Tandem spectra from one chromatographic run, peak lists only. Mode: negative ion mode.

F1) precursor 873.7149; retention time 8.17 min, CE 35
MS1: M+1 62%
104.874:86 112.985:587 115.134:122 171.102:158 239.226:140 279.231:314 281.247:812 311.221:595 312.338:145 435.953:164 561.483:363 591.459:351 813.647:215 873.715:999

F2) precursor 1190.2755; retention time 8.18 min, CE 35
156.994:651 281.861:845 298.036:826 383.940:847 491.166:817 926.641:999 1086.620:906 1116.357:944

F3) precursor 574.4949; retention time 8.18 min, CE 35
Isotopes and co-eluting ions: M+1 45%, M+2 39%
223.923:213 480.088:287 528.275:245 574.495:999

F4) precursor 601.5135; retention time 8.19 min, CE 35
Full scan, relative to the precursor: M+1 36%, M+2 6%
98.980:788 101.935:827 107.100:936 151.026:999 177.993:842 400.458:894 523.362:911 564.158:949

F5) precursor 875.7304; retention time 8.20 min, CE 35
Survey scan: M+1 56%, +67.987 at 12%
170.993:46 240.305:49 281.247:851 293.211:137 299.257:159 311.221:459 329.231:62 387.472:57 481.753:42 495.324:47 563.503:133 593.476:511 673.351:48 875.731:999

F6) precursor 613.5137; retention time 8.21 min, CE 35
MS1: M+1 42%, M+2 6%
88.017:679 281.248:999 294.361:978 306.691:796

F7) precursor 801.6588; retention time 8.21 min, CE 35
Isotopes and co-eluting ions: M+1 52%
122.103:130 155.156:162 226.094:211 231.856:180 281.897:190 282.694:180 428.354:231 449.967:194 485.872:214 518.679:189 529.366:221 625.506:216 743.604:999

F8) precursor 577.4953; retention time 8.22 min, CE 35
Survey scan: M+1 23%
74.090:173 116.035:237 158.006:190 174.955:832 180.859:201 217.161:169 245.832:210 267.263:199 268.797:169 281.247:401 304.913:999 313.274:450 336.064:211

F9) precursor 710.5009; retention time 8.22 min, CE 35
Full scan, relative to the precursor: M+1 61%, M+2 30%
94.960:142 100.934:649 107.026:161 112.986:178 115.921:414 124.835:152 158.976:999 277.116:136 353.804:137 415.406:141 595.018:132 625.218:148

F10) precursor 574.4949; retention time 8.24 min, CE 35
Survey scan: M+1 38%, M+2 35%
73.954:157 74.920:152 77.974:172 121.987:150 195.823:176 268.299:161 436.454:177 481.752:222 489.854:164 528.275:270 574.496:999

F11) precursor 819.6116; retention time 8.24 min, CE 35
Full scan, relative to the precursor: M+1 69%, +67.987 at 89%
168.042:100 172.940:96 177.964:81 191.000:90 191.132:102 205.956:94 288.972:100 294.142:98 373.848:119 424.137:100 425.997:95 521.591:102 594.926:95 769.620:999

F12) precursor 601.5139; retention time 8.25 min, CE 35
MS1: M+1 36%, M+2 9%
106.989:670 475.508:738 555.370:999 558.562:846

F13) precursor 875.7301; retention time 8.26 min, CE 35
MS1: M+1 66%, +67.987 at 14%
112.985:109 217.013:91 281.247:821 293.211:102 299.256:106 311.221:556 563.502:167 593.476:403 611.599:94 671.552:83 746.649:100 751.691:99 818.094:86 875.729:999

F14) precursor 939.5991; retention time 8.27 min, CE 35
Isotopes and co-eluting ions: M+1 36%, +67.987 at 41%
107.035:109 112.985:999 124.843:106 124.848:144 180.972:144 256.287:127 261.316:117 296.901:146 308.928:153 443.886:158 743.605:615 761.421:237 782.124:149 812.010:164

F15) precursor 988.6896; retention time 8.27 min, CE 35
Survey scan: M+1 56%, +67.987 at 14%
119.060:32 169.170:30 190.950:35 248.124:38 255.204:39 364.357:47 381.396:39 488.927:48 618.580:69 679.164:42 942.684:999 942.779:88

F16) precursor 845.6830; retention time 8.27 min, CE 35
150.838:822 159.868:610 457.180:885 599.155:842 643.240:999 688.751:888 738.539:975 815.524:937

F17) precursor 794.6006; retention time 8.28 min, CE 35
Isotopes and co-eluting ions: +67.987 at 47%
107.013:58 107.105:54 168.042:138 211.882:66 312.229:72 361.380:73 386.111:76 497.395:68 602.523:68 616.465:66 672.158:72 726.577:71 740.181:83 744.607:999

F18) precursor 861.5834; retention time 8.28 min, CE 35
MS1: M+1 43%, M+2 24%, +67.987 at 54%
102.956:362 153.098:160 207.055:190 259.139:188 265.719:200 265.736:199 267.959:205 344.994:225 363.164:224 490.381:208 510.162:210 644.714:214 743.609:268 801.647:999

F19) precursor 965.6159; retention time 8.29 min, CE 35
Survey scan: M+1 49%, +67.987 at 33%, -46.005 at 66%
100.053:256 101.866:253 105.074:265 112.985:999 125.880:332 203.038:393 264.316:432 332.948:592 407.203:458 543.275:518 696.758:496 769.619:678

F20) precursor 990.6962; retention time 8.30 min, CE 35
112.985:999 156.886:306 167.966:358 176.901:376 204.922:346 257.047:370 257.180:371 258.096:298 287.125:340 401.056:354 413.732:394 456.888:374 543.995:424 795.633:603

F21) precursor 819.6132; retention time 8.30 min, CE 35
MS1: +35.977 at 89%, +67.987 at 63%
88.860:66 100.981:81 103.035:73 160.959:111 176.889:132 248.227:140 257.066:132 324.760:155 647.315:173 680.717:141 769.620:999

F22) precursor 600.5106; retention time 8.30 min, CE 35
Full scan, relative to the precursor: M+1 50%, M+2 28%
81.015:348 93.031:352 181.071:354 291.794:337 324.046:380 429.030:341 464.272:603 498.734:413 500.044:385 503.990:337 512.853:326 554.324:468 554.369:999 600.511:663

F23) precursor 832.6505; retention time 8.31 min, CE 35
112.985:107 127.891:71 184.023:97 281.246:121 285.771:113 315.299:100 364.726:101 482.573:123 489.485:115 489.713:129 772.633:294 786.444:999

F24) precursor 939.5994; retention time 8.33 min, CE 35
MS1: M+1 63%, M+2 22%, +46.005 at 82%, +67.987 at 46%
112.985:999 171.164:176 180.972:270 188.966:165 249.269:208 428.362:184 678.371:194 691.624:189 725.219:199 743.606:689 761.421:390 795.631:350 826.753:211 893.618:298

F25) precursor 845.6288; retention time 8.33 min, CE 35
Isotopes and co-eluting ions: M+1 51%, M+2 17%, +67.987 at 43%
126.916:39 132.126:47 144.063:41 145.145:45 159.053:40 168.042:144 172.866:50 237.060:49 505.827:60 507.619:68 796.639:999

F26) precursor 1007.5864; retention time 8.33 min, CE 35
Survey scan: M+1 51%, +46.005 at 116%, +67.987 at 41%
112.985:999 127.910:307 134.986:419 146.156:354 169.080:344 178.832:346 185.871:347 248.842:376 289.302:400 341.781:372 418.985:419 423.904:507 454.234:459 598.681:488

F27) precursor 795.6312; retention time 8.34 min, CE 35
96.043:111 100.917:114 131.051:185 168.042:348 179.888:135 247.843:187 743.606:999 745.610:296

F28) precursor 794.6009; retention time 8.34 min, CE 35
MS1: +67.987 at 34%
99.965:57 102.117:55 108.845:68 127.914:82 140.919:79 181.113:80 247.058:101 420.694:98 465.489:135 517.657:135 632.809:99 664.046:117 744.607:999 750.227:134

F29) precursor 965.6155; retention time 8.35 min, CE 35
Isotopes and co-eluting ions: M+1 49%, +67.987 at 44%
112.985:999 148.878:236 157.851:264 243.307:261 246.034:262 259.263:309 286.776:280 309.057:259 349.682:326 388.317:353 413.363:251 496.075:426 588.267:312 769.623:774

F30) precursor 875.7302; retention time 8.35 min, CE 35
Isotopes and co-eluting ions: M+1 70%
112.985:107 134.836:77 135.820:67 171.102:87 184.203:88 257.754:89 281.247:896 311.221:676 321.042:113 340.881:106 563.503:185 755.832:105 815.658:179 875.731:999

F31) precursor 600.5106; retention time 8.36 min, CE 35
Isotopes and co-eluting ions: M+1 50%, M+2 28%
96.994:655 124.865:782 126.064:611 141.898:634 245.193:691 464.271:997 508.325:999

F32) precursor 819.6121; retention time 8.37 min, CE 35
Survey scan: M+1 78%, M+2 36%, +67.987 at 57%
99.008:31 125.122:33 168.042:225 177.997:40 189.971:39 208.199:42 279.997:46 440.226:50 440.263:49 442.686:46 769.620:999

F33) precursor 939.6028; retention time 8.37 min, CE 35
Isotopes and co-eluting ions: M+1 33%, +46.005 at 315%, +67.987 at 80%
106.981:332 112.985:643 175.143:322 194.076:363 292.294:483 300.959:405 319.927:433 401.921:441 552.346:438 679.307:418 761.417:999 768.680:451 789.732:409 795.639:431

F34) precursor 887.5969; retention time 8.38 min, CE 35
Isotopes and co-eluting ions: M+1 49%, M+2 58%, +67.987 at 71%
100.933:495 102.956:577 106.932:484 106.936:431 142.977:446 190.030:484 196.168:491 296.019:607 391.464:564 405.929:577 437.163:590 540.762:624 566.916:694 769.621:999

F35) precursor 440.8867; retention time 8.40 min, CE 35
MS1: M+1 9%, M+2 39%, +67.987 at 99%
83.873:64 115.132:54 146.961:281 174.955:999 194.769:59 304.913:840 389.441:66

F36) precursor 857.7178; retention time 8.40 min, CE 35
168.042:108 279.231:40 281.246:53 796.640:58 797.642:999 857.719:116

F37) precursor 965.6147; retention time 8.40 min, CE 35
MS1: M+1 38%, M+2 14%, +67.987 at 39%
99.879:97 112.985:999 122.089:135 147.862:160 161.896:175 195.056:157 254.165:225 358.408:191 529.294:255 684.509:200 769.619:905 785.410:207 893.419:229 943.271:204

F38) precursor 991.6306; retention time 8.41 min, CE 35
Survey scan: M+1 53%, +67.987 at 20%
106.930:185 110.113:180 112.985:967 133.080:238 141.950:256 173.138:248 179.043:314 180.973:306 416.207:358 435.861:380 795.634:999 983.644:380

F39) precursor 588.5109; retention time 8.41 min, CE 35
94.921:826 112.985:820 135.024:797 166.196:783 172.131:812 262.829:729 299.108:999 355.173:796 427.331:784

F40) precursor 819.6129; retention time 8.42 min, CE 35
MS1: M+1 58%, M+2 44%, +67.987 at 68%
112.981:43 117.877:40 131.145:52 168.042:98 168.100:56 175.095:56 178.811:51 218.225:54 594.893:64 635.594:62 644.333:73 684.551:65 769.620:999 775.986:61

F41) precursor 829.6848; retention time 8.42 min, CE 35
168.042:141 769.620:999

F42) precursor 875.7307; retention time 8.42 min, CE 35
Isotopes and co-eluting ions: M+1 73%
112.985:85 211.133:71 281.247:951 293.210:150 299.258:135 311.221:918 329.231:83 386.891:77 387.144:69 563.502:360 576.457:80 642.377:71 780.204:72 875.730:999

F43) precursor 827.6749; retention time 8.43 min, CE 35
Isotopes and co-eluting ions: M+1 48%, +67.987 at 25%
88.962:92 106.930:172 112.985:261 162.943:173 253.216:513 279.231:999 293.210:224 311.222:315 659.853:229 677.371:235 827.673:890

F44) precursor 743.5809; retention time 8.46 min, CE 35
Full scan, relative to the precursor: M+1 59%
88.112:175 89.864:243 112.864:245 121.867:272 145.852:329 153.854:315 180.013:334 185.807:326 256.084:356 294.681:394 549.722:388 697.383:999

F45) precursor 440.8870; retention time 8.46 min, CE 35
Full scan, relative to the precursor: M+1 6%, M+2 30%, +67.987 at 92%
146.960:316 174.955:999 304.913:879 310.983:61 340.793:66 353.005:58 436.963:58

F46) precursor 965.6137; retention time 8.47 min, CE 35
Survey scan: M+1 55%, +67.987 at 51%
106.894:209 112.985:507 180.041:292 185.818:300 209.183:310 238.239:317 371.733:342 453.130:321 483.706:306 787.436:386 919.690:999

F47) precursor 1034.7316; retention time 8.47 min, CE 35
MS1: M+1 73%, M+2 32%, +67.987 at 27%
158.189:160 196.005:153 411.077:174 411.172:220 514.687:208 532.241:193 716.019:212 768.447:210 989.731:999

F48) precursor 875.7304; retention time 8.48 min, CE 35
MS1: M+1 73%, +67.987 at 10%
171.102:121 189.774:72 281.247:895 293.211:101 299.258:73 303.217:76 307.763:68 311.221:698 563.502:248 643.245:67 744.064:79 747.425:67 815.662:88 875.731:999

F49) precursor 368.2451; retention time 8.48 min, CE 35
151.806:190 183.049:227 219.011:193 224.076:478 277.807:196 282.781:202 296.097:608 324.091:999 336.671:193 346.877:182

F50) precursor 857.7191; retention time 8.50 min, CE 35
100.933:183 115.920:93 158.975:131 168.042:118 279.231:226 281.247:356 281.315:66 295.226:114 297.242:82 513.806:62 575.467:137 611.912:73 797.643:999 857.719:629

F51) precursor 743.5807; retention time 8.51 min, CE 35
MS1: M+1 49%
95.976:181 110.961:238 119.161:249 251.914:310 271.899:337 281.247:302 359.728:371 372.057:327 472.201:350 557.668:357 632.057:328 697.382:999 743.590:358

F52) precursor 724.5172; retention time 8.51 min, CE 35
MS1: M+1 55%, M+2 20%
100.934:999 110.976:102 115.921:353 123.087:88 126.877:106 135.116:105 158.976:848 163.934:117 235.211:119 275.790:100 328.800:94 452.110:107 678.609:111

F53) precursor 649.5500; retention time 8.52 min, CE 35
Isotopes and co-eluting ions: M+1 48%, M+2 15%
84.009:999 150.179:351 256.989:329 561.399:347 564.533:633

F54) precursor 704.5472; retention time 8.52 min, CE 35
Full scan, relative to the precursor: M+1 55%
96.960:140 126.951:92 139.007:999 206.970:101 335.686:93 507.173:99 527.688:93

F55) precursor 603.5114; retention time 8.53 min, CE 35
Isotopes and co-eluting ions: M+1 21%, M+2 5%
107.018:469 196.819:585 297.219:521 597.695:587 603.509:999

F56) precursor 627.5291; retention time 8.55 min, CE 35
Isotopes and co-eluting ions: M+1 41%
110.847:764 433.520:883 608.252:999

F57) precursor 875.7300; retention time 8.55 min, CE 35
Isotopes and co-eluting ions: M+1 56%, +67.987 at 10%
112.985:106 168.042:80 171.101:114 216.929:62 266.334:62 281.247:894 293.211:120 299.257:150 302.916:62 311.221:947 313.713:73 563.503:379 815.661:627 875.731:999

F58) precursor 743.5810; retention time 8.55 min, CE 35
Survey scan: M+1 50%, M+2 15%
107.030:232 107.056:196 116.141:222 124.843:272 130.896:325 159.176:294 207.102:304 309.007:314 392.376:348 484.729:381 531.192:377 554.793:387 630.447:372 697.379:999

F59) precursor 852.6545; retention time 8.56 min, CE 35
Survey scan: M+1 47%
130.988:68 176.871:79 198.999:85 235.074:97 237.163:97 275.017:107 324.910:103 362.146:97 372.258:112 409.097:99 456.718:102 459.510:95 644.595:151 806.648:999

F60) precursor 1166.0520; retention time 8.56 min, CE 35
119.866:268 125.128:272 193.975:308 399.136:421 477.396:448 583.378:444 600.511:999 849.685:462 929.061:469

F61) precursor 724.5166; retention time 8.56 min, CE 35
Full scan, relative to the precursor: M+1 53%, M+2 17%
100.934:881 115.921:596 158.976:999

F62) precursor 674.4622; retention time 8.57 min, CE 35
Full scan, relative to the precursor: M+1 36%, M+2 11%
257.153:66 261.131:126 543.388:50 558.409:999 674.462:521

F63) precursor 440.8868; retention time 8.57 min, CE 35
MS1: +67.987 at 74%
101.000:43 112.882:46 145.104:47 146.960:352 168.168:47 171.892:49 174.955:999 257.199:55 300.023:49 304.913:846

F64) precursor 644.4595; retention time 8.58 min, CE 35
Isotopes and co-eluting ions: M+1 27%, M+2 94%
78.918:999 91.064:86 116.892:94 155.055:96 165.791:100 174.955:213 304.913:267 457.669:106 462.286:119 508.325:354 552.332:128 598.373:314 621.245:97

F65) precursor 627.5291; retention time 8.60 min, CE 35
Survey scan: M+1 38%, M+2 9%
81.040:816 92.085:999 312.197:899 351.356:819

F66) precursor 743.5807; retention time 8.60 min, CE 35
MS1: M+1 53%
87.010:231 97.953:291 107.058:281 128.124:361 191.234:385 258.972:462 258.987:390 287.241:485 306.815:440 316.281:428 386.044:437 422.841:521 697.381:999

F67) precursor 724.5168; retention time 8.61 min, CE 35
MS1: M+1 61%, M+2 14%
89.080:31 100.934:841 115.921:598 158.976:999

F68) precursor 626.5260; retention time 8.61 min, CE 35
147.873:584 280.204:475 462.326:634 482.027:518 580.260:786 626.524:999

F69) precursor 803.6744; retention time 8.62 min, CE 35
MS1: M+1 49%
149.138:60 226.967:67 227.200:468 253.216:189 255.232:161 281.247:743 293.211:311 311.221:306 521.419:279 547.438:81 575.465:247 620.067:91 743.608:108 803.674:999

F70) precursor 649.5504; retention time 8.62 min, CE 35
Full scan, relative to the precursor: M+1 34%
84.009:999 139.069:396 142.861:335 232.056:386 264.073:409 264.106:343 481.300:489 564.532:621 613.396:400

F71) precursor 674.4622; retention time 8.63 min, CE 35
141.052:210 166.975:195 213.027:208 241.762:191 366.758:233 558.409:999 620.313:226 674.464:392

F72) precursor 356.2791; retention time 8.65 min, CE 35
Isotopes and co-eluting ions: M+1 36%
188.000:76 199.783:88 266.115:78 356.279:999

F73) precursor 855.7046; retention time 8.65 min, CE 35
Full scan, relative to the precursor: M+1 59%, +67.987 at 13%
158.974:67 168.042:165 279.231:189 280.235:91 281.247:163 282.250:66 295.227:41 311.221:58 312.224:40 561.486:47 573.450:42 574.452:73 575.462:70 797.650:999

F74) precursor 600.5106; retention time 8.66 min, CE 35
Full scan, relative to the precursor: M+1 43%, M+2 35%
84.876:383 362.392:460 420.689:429 421.300:485 464.275:561 526.005:428 526.339:496 532.096:444 554.369:999 600.510:981

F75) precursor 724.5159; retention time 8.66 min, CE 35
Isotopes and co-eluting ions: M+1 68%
92.027:337 100.933:633 115.921:652 158.976:999 309.978:367 550.092:443 591.765:401 611.281:363

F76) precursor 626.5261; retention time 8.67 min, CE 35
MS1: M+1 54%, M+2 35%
107.108:75 132.355:70 145.191:74 158.421:75 173.406:999 269.380:81 531.779:92

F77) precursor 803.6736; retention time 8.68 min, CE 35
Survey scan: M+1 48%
158.975:91 227.200:399 255.231:184 279.231:130 281.247:665 293.210:174 311.222:284 341.097:86 389.096:95 504.426:84 521.419:231 575.467:162 594.735:106 803.674:999

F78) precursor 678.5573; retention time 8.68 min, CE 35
107.074:919 108.975:875 112.985:806 124.889:755 130.140:777 219.867:850 224.001:970 269.195:830 360.806:839 470.667:824 585.405:999

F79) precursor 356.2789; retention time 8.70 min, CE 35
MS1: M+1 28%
76.986:60 106.992:58 147.169:58 327.965:68 336.281:61 356.279:999

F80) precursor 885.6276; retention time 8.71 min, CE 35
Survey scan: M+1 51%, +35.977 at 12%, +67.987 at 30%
106.987:104 112.985:999 325.900:166 392.677:166 403.181:166 757.619:945 867.929:176

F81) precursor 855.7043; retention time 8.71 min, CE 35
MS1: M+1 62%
168.042:158 277.216:52 279.231:173 280.234:55 281.247:199 282.250:82 293.210:54 295.226:85 299.258:56 561.489:64 575.462:96 577.474:54 721.490:68 797.651:999

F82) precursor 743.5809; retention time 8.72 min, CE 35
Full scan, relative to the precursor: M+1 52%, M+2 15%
170.846:231 185.885:213 250.086:235 268.711:298 274.225:227 287.113:261 368.230:241 542.379:275 697.381:999 717.167:291

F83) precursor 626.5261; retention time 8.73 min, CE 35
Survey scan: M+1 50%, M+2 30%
89.489:182 144.091:177 147.291:282 147.300:291 147.310:771 147.320:527 147.329:348 147.348:188 173.403:999 177.490:181 250.882:185 345.667:206

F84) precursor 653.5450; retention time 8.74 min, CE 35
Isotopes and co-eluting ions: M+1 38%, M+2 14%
86.922:799 93.004:759 101.053:853 113.850:727 283.826:859 329.736:999 495.384:905

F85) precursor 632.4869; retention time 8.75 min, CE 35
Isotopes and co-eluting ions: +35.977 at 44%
112.106:89 214.240:91 228.095:78 356.279:999 402.991:86 576.705:86 594.697:86

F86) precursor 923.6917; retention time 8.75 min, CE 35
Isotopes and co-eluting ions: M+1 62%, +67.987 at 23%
211.133:106 279.232:804 281.247:893 293.211:125 311.221:258 419.046:94 573.451:105 575.464:125 591.533:201 686.137:85 795.558:91 855.705:484 877.687:999 923.689:422

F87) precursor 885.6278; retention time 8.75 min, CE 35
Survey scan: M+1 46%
97.873:342 107.047:477 112.985:999 177.051:644 181.905:599 235.042:603 268.778:602 323.045:677 463.163:748 559.481:685

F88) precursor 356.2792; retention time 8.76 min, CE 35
107.229:219 124.856:218 135.532:238 138.294:218 146.255:251 147.296:478 147.306:679 147.316:999 147.325:305 147.352:287 173.402:831 173.411:752 205.816:292 272.089:235

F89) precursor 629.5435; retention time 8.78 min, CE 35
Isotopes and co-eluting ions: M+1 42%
80.951:778 113.127:839 114.902:731 143.182:767 167.907:751 169.135:762 174.955:999 198.222:799 241.818:859 272.766:951 340.928:758 494.437:842 539.627:839 612.337:791

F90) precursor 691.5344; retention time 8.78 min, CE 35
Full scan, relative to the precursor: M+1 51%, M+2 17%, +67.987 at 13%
107.058:32 112.985:35 213.881:32 296.877:33 392.236:31 445.974:37 628.520:669 646.531:999

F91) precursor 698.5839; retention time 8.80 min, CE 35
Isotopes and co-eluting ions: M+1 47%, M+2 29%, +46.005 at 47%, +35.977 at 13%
85.094:243 86.882:295 391.307:295 408.045:275 652.589:388 698.588:999

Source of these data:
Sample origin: Homo sapiens
Acquired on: Obitrap ID-X Tribrid
Study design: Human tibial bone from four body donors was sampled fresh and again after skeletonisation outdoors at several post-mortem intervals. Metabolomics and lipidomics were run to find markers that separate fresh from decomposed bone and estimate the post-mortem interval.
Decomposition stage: Skeletonised
Method: HILIC, negative ESI, metabolomics
Clinical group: deceased body donor
Material: tibial bone
Time: 872 days post-mortem
Title: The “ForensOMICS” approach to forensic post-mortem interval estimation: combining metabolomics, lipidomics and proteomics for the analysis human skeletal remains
